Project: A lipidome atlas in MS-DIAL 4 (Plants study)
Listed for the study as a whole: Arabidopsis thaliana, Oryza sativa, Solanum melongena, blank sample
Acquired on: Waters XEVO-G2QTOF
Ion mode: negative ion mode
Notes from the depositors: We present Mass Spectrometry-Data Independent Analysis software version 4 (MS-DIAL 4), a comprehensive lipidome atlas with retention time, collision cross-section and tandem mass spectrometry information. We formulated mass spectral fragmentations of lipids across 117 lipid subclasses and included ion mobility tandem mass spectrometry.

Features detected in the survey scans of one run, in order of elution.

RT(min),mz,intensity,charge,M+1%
7.38,623.5128,4.0e2,-,-
7.40,195.8098,5.4e2,-,-
7.40,1449.9666,5.4e2,-,-
7.40,693.4505,5.3e2,-,-
7.40,670.4619,2.8e2,-,-
7.40,910.7296,7.7e2,-,-
7.40,929.7407,4.4e2,-,-
7.40,160.9750,3.8e2,-,-
7.40,148.0521,3.3e2,-,-
7.40,110.0383,2.5e2,-,-
7.40,1088.8637,4.6e2,-,-
7.40,148.0497,3.4e2,-,-
7.40,1424.9611,2.7e2,-,-
7.41,672.4790,4.0e2,-,-
7.41,931.7289,3.1e2,-,-
7.42,669.4602,6.9e2,-,-
7.42,123.0556,5.2e2,-,-
7.42,1450.9679,3.8e2,-,-
7.42,693.4530,6.5e2,-,-
7.42,795.7263,4.4e2,-,-
7.42,794.7209,3.4e2,-,-
7.43,255.8234,4.7e2,-,-
7.43,952.5132,3.5e2,-,-
7.43,1040.8064,6.6e2,1,61
7.43,197.8082,6.3e2,-,-
7.43,938.5291,5.5e2,-,-
7.43,231.9369,2.6e2,-,-
7.44,219.8423,4.0e2,-,-
7.44,1449.9856,3.8e2,-,-
7.44,162.8900,3.2e2,-,-
7.44,130.0400,2.5e2,-,-
7.44,697.4831,4.6e2,-,-
7.44,102.9337,2.5e2,-,-
7.44,699.4993,2.4e2,-,-
7.45,575.5445,7.2e2,-,-
7.45,951.5295,3.5e2,-,-
7.45,120.0555,3.5e2,-,-
7.45,219.8484,3.2e2,-,-
7.45,553.5215,2.7e2,-,-
7.45,136.0511,4.2e2,-,-
7.45,257.8192,2.7e2,-,-
7.46,672.4727,5.6e2,1,33
7.46,101.9352,6.5e2,-,-
7.46,106.0402,4.5e2,-,-
7.46,156.9804,3.4e2,-,-
7.46,110.0386,3.3e2,-,-
7.46,142.8824,5.8e2,-,-
7.47,1448.9628,3.9e2,-,-
7.47,112.9997,2.5e2,-,-
7.48,197.8073,7.0e2,-,-
7.49,195.8087,6.6e2,-,-
7.49,972.7618,2.9e2,-,-
7.49,672.4609,5.7e2,-,-
7.49,144.9236,3.5e2,-,-
7.49,691.4264,2.7e2,-,-
7.49,150.0663,3.1e2,-,-
7.49,137.0101,3.0e2,-,-
7.50,929.7402,6.5e2,1,71
7.50,955.7624,3.6e2,-,-
7.50,136.0557,3.6e2,-,-
7.50,255.8222,3.0e2,-,-
7.50,102.9333,2.9e2,-,-
7.51,134.0357,3.2e2,-,-
7.51,245.9410,2.6e2,-,-
7.51,561.5305,5.1e2,-,-
7.51,137.0371,2.8e2,-,-
7.51,938.5434,8.0e2,1,50
7.51,1425.9807,3.4e2,-,-
7.51,1067.8163,2.7e2,-,-
7.52,951.5151,5.0e2,1,67
7.52,1056.6991,4.5e2,-,-
7.52,587.5463,3.4e2,-,-
7.52,219.8471,3.4e2,-,-
7.52,576.5450,3.1e2,-,-
7.53,144.8814,5.2e2,-,-
7.53,148.0506,3.9e2,-,-
7.53,110.0369,3.6e2,-,-
7.53,130.0414,3.5e2,-,-
7.53,245.9467,2.5e2,-,-
7.53,197.8075,3.8e2,-,-
7.53,101.9286,3.2e2,-,-
7.54,1449.9690,4.3e2,-,-
7.54,673.5752,7.1e2,1,40
7.54,231.9329,4.4e2,-,-
7.54,101.9384,2.8e2,-,-
7.54,110.0403,2.7e2,-,-
7.54,112.9958,2.6e2,-,-
7.54,124.0522,6.4e2,-,-
7.54,696.4677,5.0e2,-,-
7.54,142.8839,3.0e2,-,-
7.54,127.0528,2.4e2,-,-
7.55,1055.7955,4.1e2,1,96
7.55,120.0600,3.4e2,-,-
7.57,1067.8185,2.8e2,-,-
7.58,955.7521,6.1e2,1,61
7.58,137.0079,2.9e2,-,-
7.58,112.9985,2.5e2,-,-
7.59,673.4729,2.4e2,-,-
7.59,952.5260,2.4e2,-,-
7.60,975.8205,4.0e2,-,-
7.60,1452.9875,2.4e2,-,-
7.61,960.7467,5.9e2,1,59
7.61,637.5298,3.3e2,-,-
7.61,134.0389,2.5e2,-,-
7.62,935.7290,4.0e2,1,82
7.62,761.5490,2.4e2,-,-
7.63,127.0513,4.0e2,-,-
7.64,139.0494,3.1e2,-,-
7.65,934.7269,5.4e2,-,-
7.65,142.8829,4.7e2,-,-
7.65,124.0525,4.1e2,-,-
7.65,946.7416,3.5e2,-,-
7.65,732.4415,2.6e2,-,-
7.66,951.4996,5.4e2,-,-
7.66,952.5141,5.2e2,-,-
7.67,221.8405,2.6e2,-,-
7.67,589.5527,2.6e2,-,-
7.67,698.4904,2.6e2,-,-
7.67,159.9777,5.3e2,-,-
7.67,696.4642,5.2e2,-,-
7.67,187.9410,4.9e2,-,-
7.67,219.8458,3.8e2,-,-
7.68,696.4691,6.2e2,1,68
7.68,699.4959,4.7e2,-,-
7.68,137.0383,4.3e2,-,-
7.68,924.7399,5.3e2,1,66
7.68,144.9227,3.1e2,-,-
7.68,1425.9879,3.0e2,-,-
7.68,146.9653,2.6e2,-,-
7.68,130.0415,2.4e2,-,-
7.68,673.4757,5.2e2,-,-
7.68,1451.9822,4.0e2,-,-
7.68,123.0560,3.3e2,-,-
7.68,1095.8530,3.1e2,-,-
7.69,255.8210,3.2e2,-,-
7.69,162.8928,2.5e2,-,-
7.69,972.7517,3.4e2,-,-
7.69,122.0383,3.1e2,-,-
7.70,955.7616,5.9e2,-,-
7.70,257.8218,3.4e2,-,-
7.70,536.4372,2.6e2,-,-
7.70,160.9767,2.4e2,-,-
7.71,197.8110,4.7e2,-,-
7.71,137.0060,2.9e2,-,-
7.71,106.0420,4.3e2,-,-
7.71,127.0501,3.2e2,-,-
7.71,146.9681,2.9e2,-,-
7.71,137.0099,2.5e2,-,-
7.71,939.5289,3.9e2,-,-
7.71,156.8925,2.5e2,-,-
7.72,957.7698,5.2e2,-,-
7.72,507.5171,3.3e2,-,-
7.72,959.7408,3.2e2,-,-
7.72,224.9013,2.5e2,-,-
7.73,938.5502,4.8e2,-,-
7.73,955.7495,5.1e2,1,91
7.73,961.7487,2.7e2,-,-
7.74,697.4720,6.5e2,-,-
7.74,137.0362,3.7e2,-,-
7.74,112.9872,3.2e2,-,-
7.74,142.8802,3.0e2,-,-
7.74,130.0394,2.6e2,-,-
7.75,101.9312,4.8e2,-,-
7.75,699.4962,2.4e2,-,-
7.75,957.7759,6.0e2,-,-
7.75,670.4530,5.0e2,-,-
7.75,694.4535,4.7e2,-,-
7.76,589.5546,3.2e2,-,-
7.76,144.8828,4.6e2,-,-
7.76,134.0362,4.2e2,-,-
7.76,195.8130,2.9e2,-,-
7.76,226.8967,2.8e2,-,-
7.77,952.5167,3.0e2,-,-
7.77,116.9285,2.4e2,-,-
7.78,944.7631,5.3e2,-,-
7.78,144.8800,5.1e2,-,-
7.78,150.0686,4.1e2,-,-
7.78,616.5782,4.7e2,-,-
7.78,574.5354,4.1e2,-,-
7.78,138.0335,3.8e2,-,-
7.78,195.8106,3.5e2,-,-
7.79,124.0523,5.4e2,-,-
7.79,953.5328,2.6e2,-,-
7.80,123.0567,4.0e2,-,-
7.80,187.9430,3.9e2,-,-
7.80,112.9862,3.4e2,-,-
7.80,961.7474,3.4e2,-,-
7.80,960.7599,6.6e2,-,-
7.80,144.9235,4.0e2,-,-
7.80,255.8232,3.3e2,-,-
7.80,602.5627,2.4e2,-,-
7.80,120.0588,2.4e2,-,-
7.81,958.7766,8.1e2,-,-
7.81,670.4600,4.2e2,-,-
7.81,106.0442,4.1e2,-,-
7.81,987.7727,2.8e2,-,-
7.81,146.9661,3.6e2,-,-
7.81,574.5242,3.4e2,-,-
7.81,1068.8313,3.2e2,-,-
7.82,106.0412,4.4e2,-,-
